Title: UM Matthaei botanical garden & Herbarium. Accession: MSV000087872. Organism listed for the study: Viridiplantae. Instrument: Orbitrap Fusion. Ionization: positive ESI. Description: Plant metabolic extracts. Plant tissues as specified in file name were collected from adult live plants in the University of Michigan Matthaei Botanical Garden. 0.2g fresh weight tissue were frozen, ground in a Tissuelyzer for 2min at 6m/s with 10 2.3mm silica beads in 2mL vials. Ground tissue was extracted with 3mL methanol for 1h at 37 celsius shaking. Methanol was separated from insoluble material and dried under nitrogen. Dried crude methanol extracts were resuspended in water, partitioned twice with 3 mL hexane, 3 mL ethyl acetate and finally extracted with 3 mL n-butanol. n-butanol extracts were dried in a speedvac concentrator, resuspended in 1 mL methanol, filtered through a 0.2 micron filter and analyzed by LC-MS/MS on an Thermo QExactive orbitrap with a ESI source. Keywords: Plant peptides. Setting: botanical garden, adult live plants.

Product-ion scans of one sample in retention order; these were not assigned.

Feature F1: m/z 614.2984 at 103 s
614.302, 8%
582.359, 7%
582.273, 100%
565.246, 4%
476.867, 25%
460.891, 6%
458.855, 35%
442.877, 7%
407.189, 8%
404.897, 4%
380.897, 33%
364.920, 14%
362.886, 44%
353.988, 4%
346.911, 15%
344.877, 10%
336.243, 8%
336.206, 7%
263.147, 33%
250.939, 29%
246.121, 5%
232.928, 45%
214.919, 13%
176.092, 7%
158.847, 4%
62.944, 3%
54.992, 3%

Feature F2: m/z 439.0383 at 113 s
381.079, 22%
365.106, 86%
203.052, 9%
185.042, 7%
96.922, 100%

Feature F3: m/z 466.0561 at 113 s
381.079, 22%
365.105, 100%
203.053, 15%
185.042, 10%
123.941, 6%

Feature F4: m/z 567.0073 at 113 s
381.079, 74%
365.105, 75%
224.892, 15%
203.053, 8%
185.042, 8%
139.915, 100%

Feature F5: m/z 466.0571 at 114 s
429.398, 6%
381.080, 26%
365.105, 100%
203.052, 17%
185.042, 8%
123.941, 6%
87.043, 5%

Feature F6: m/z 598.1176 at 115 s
556.600, 7%
415.088, 12%
414.092, 19%
413.090, 33%
403.103, 23%
402.104, 9%
305.078, 13%
256.001, 30%
198.060, 7%
197.066, 8%
196.975, 6%
196.064, 100%
72.076, 6%

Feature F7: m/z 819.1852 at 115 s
624.125, 11%
447.076, 5%
429.067, 89%
234.020, 100%

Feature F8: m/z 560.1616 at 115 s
365.106, 100%
218.046, 24%
203.052, 11%
185.042, 10%

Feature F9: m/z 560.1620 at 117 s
365.106, 100%
218.046, 23%
203.052, 13%
185.043, 9%

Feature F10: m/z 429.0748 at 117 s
234.120, 3%
234.097, 49%
234.041, 100%
234.019, 23%
218.046, 100%
216.087, 10%
196.064, 8%
144.066, 7%
130.978, 12%
126.055, 4%
118.087, 4%

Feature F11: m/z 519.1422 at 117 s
308.091, 82%
291.064, 3%
245.059, 4%
233.059, 29%
179.049, 100%
162.022, 31%
130.050, 6%
76.022, 19%

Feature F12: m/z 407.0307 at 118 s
407.030, 5%
371.008, 5%
327.018, 5%
301.039, 10%
283.029, 4%
257.050, 14%
246.214, 4%
245.165, 42%
239.041, 11%
229.056, 8%
215.039, 6%
214.092, 4%
213.061, 23%
212.059, 81%
211.046, 4%
207.035, 4%
197.045, 4%
196.064, 100%
195.050, 12%
189.024, 8%
185.081, 3%
185.066, 14%
173.108, 14%
157.072, 4%
145.035, 6%
113.955, 4%
97.029, 5%
82.880, 4%

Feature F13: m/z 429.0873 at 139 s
369.030, 100%
351.019, 21%
321.008, 20%
309.009, 7%
293.013, 8%
285.008, 10%
278.998, 11%
266.998, 51%
242.998, 16%
224.988, 4%

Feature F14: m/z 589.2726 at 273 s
589.273, 92%
571.263, 17%
545.283, 100%
503.273, 80%
341.220, 8%
